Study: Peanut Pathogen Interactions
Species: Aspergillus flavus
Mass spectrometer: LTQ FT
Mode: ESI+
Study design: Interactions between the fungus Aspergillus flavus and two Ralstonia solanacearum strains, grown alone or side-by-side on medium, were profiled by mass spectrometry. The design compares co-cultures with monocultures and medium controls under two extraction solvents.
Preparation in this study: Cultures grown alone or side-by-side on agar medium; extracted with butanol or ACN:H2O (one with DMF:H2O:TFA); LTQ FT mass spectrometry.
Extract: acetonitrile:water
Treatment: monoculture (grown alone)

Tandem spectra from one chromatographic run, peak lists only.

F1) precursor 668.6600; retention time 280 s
msms <- data.frame(masses = c(384.811, 419.317, 425.120, 442.207, 464.898, 506.262, 507.357, 527.179, 549.211, 553.262, 569.313, 571.139, 579.204, 587.078, 597.383, 605.419, 607.236, 608.248, 609.168, 611.432, 621.322, 623.147, 624.369, 629.025, 631.274, 632.299, 635.370, 636.400, 637.426, 645.821, 649.506, 650.345, 651.238, 656.038, 658.547, 659.508),
  heights = c(16, 14, 39, 10, 79, 43, 11, 29, 12, 10, 15, 11, 11, 71, 12, 17, 21, 11, 17, 12, 19, 19, 34, 11, 11, 14, 45, 26, 12, 14, 88, 100, 36, 11, 20, 24))

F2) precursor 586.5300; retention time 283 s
msms <- data.frame(masses = c(303.143, 304.272, 305.053, 376.084, 423.930, 425.190, 439.101, 445.200, 455.205, 457.261, 467.191, 478.212, 489.357, 514.343, 515.367, 525.353, 526.132, 527.193, 528.418, 540.056, 541.227, 542.169, 543.453, 549.489, 550.321, 553.362, 554.406, 555.380, 557.586, 558.366, 559.202, 567.516, 568.326, 569.358, 576.711, 579.257),
  heights = c(100, 38, 27, 16, 18, 20, 16, 30, 18, 20, 20, 15, 16, 23, 32, 33, 39, 25, 20, 22, 27, 19, 32, 23, 31, 27, 23, 16, 27, 39, 29, 77, 92, 97, 18, 18))

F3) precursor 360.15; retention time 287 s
msms <- data.frame(masses = c(128.954, 146.956, 213.134, 226.206, 227.042, 228.127, 229.140, 240.108, 243.132, 244.098, 245.083, 247.029, 255.096, 268.200, 270.020, 271.100, 271.988, 297.209, 298.186, 299.194, 300.095, 313.161, 314.134, 315.133, 316.215, 323.034, 324.315, 325.073, 327.117, 328.087, 331.111, 341.136, 342.104, 343.054, 345.062, 351.147),
  heights = c(8, 10, 13, 7, 11, 18, 10, 10, 8, 10, 10, 7, 6, 10, 15, 11, 9, 7, 10, 9, 9, 22, 12, 15, 9, 18, 22, 67, 29, 14, 9, 100, 96, 31, 7, 8))

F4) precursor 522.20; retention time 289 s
msms <- data.frame(masses = c(184.045, 184.987, 243.154, 299.976, 316.288, 319.012, 335.981, 337.226, 339.977, 360.657, 375.240, 379.310, 381.093, 390.302, 393.246, 403.048, 430.409, 442.040, 448.392, 449.513, 461.339, 462.401, 463.401, 475.374, 476.405, 477.198, 478.094, 479.048, 485.290, 489.307, 490.371, 499.486, 503.344, 504.292, 505.261, 513.395),
  heights = c(35, 11, 5, 5, 5, 5, 6, 6, 12, 6, 8, 5, 8, 5, 5, 5, 7, 6, 9, 6, 17, 13, 15, 13, 10, 16, 11, 9, 6, 53, 8, 8, 88, 100, 13, 19))

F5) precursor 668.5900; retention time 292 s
msms <- data.frame(masses = c(344.155, 407.180, 419.234, 425.147, 464.903, 506.228, 507.215, 549.305, 551.193, 552.295, 553.239, 556.064, 569.303, 587.221, 588.197, 595.954, 597.133, 605.453, 606.490, 607.301, 608.482, 609.368, 610.622, 621.254, 623.292, 624.231, 631.313, 635.305, 636.356, 637.326, 638.550, 639.516, 649.339, 650.301, 651.253, 658.501),
  heights = c(21, 16, 14, 20, 47, 47, 21, 18, 11, 12, 13, 14, 16, 48, 13, 13, 14, 17, 16, 19, 28, 23, 14, 27, 35, 16, 19, 70, 21, 12, 14, 11, 100, 92, 31, 50))

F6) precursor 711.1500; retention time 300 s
msms <- data.frame(masses = c(319.133, 371.270, 412.162, 467.155, 510.304, 519.277, 581.344, 590.744, 595.365, 597.192, 619.201, 625.350, 629.106, 632.782, 637.131, 648.353, 649.420, 650.448, 651.395, 655.410, 664.440, 665.523, 666.322, 667.448, 668.440, 673.981, 674.650, 678.315, 679.509, 680.387, 681.436, 682.377, 688.865, 692.296, 693.288, 694.182),
  heights = c(9, 9, 13, 12, 11, 12, 10, 21, 13, 19, 11, 10, 10, 14, 14, 13, 35, 45, 46, 28, 14, 21, 24, 20, 10, 13, 9, 38, 10, 13, 23, 10, 12, 100, 95, 12))

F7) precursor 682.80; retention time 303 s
msms <- data.frame(masses = c(366.117, 494.760, 501.263, 520.128, 527.247, 536.139, 552.483, 557.460, 562.304, 574.882, 576.114, 590.326, 591.308, 593.043, 597.360, 599.690, 601.004, 602.235, 609.654, 621.371, 622.205, 623.201, 624.798, 627.534, 636.283, 637.102, 639.107, 646.354, 647.346, 650.531, 651.315, 664.160, 665.179, 666.269, 672.730, 674.224),
  heights = c(11, 13, 10, 12, 29, 10, 10, 20, 11, 12, 16, 25, 10, 13, 11, 11, 10, 13, 11, 11, 11, 23, 11, 10, 10, 15, 30, 13, 11, 19, 15, 47, 100, 23, 15, 19))

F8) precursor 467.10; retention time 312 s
msms <- data.frame(masses = c(285.050, 304.200, 305.185, 310.760, 319.089, 325.221, 346.061, 347.058, 351.128, 352.142, 353.075, 355.087, 376.259, 377.219, 386.019, 391.112, 393.450, 394.206, 403.138, 404.110, 406.301, 407.151, 420.138, 421.124, 422.210, 423.164, 430.142, 431.154, 434.225, 435.213, 437.171, 448.158, 449.157, 450.246, 457.235, 458.039),
  heights = c(7, 11, 20, 11, 8, 13, 9, 22, 8, 7, 7, 13, 8, 25, 7, 8, 11, 38, 11, 7, 8, 37, 11, 18, 17, 15, 14, 15, 20, 62, 10, 100, 100, 57, 13, 18))

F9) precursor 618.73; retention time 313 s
msms <- data.frame(masses = c(283.044, 336.264, 339.162, 422.200, 438.248, 439.261, 456.082, 457.223, 486.028, 498.453, 499.442, 531.495, 538.123, 543.340, 548.741, 556.342, 557.438, 558.242, 559.128, 561.102, 572.204, 573.106, 574.191, 575.113, 582.426, 583.127, 585.579, 586.426, 587.464, 588.959, 591.031, 600.206, 601.237, 602.393, 608.621, 609.500),
  heights = c(33, 9, 9, 9, 9, 16, 14, 10, 9, 34, 9, 10, 13, 8, 13, 9, 21, 15, 29, 21, 14, 11, 29, 17, 8, 14, 10, 16, 22, 17, 9, 98, 100, 20, 16, 8))

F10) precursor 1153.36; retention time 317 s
msms <- data.frame(masses = c(384.174, 618.408, 793.682, 799.339, 828.525, 851.170, 897.472, 923.698, 928.617, 973.237, 990.468, 998.540, 1007.139, 1020.872, 1031.045, 1032.830, 1035.255, 1045.486, 1052.979, 1054.081, 1061.537, 1063.568, 1064.319, 1072.057, 1080.566, 1093.981, 1108.997, 1115.890, 1118.789, 1119.773, 1120.977, 1123.026, 1126.442, 1134.502, 1135.300, 1136.358),
  heights = c(28, 20, 18, 17, 29, 17, 39, 18, 19, 24, 74, 18, 19, 21, 23, 26, 19, 18, 42, 24, 21, 24, 21, 37, 37, 17, 35, 17, 16, 23, 62, 18, 24, 58, 100, 49))

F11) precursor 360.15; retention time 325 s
msms <- data.frame(masses = c(129.069, 147.083, 175.101, 195.101, 198.103, 213.063, 227.007, 228.058, 229.134, 240.173, 243.092, 245.067, 247.067, 268.292, 269.065, 270.055, 271.018, 272.115, 288.883, 298.041, 299.110, 300.092, 313.204, 314.161, 315.080, 316.108, 323.113, 324.251, 324.959, 327.125, 328.109, 331.131, 341.135, 342.124, 343.072, 350.893),
  heights = c(7, 8, 7, 7, 7, 11, 8, 15, 12, 9, 7, 14, 9, 12, 9, 15, 9, 8, 9, 8, 8, 11, 18, 12, 13, 11, 19, 16, 95, 35, 12, 10, 95, 100, 33, 15))

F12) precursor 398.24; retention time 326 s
msms <- data.frame(masses = c(194.036, 210.023, 236.150, 251.017, 252.146, 257.057, 257.996, 265.049, 266.115, 267.045, 268.101, 269.122, 279.014, 282.112, 283.169, 300.088, 309.189, 315.179, 326.238, 336.059, 340.774, 351.303, 352.118, 353.228, 354.213, 362.140, 365.396, 366.261, 370.194, 376.334, 379.429, 380.166, 381.110, 382.382, 383.352, 389.340),
  heights = c(4, 20, 6, 7, 5, 7, 5, 4, 10, 5, 6, 8, 7, 13, 7, 5, 8, 12, 5, 8, 6, 9, 31, 6, 21, 18, 11, 22, 7, 4, 11, 100, 16, 19, 24, 13))
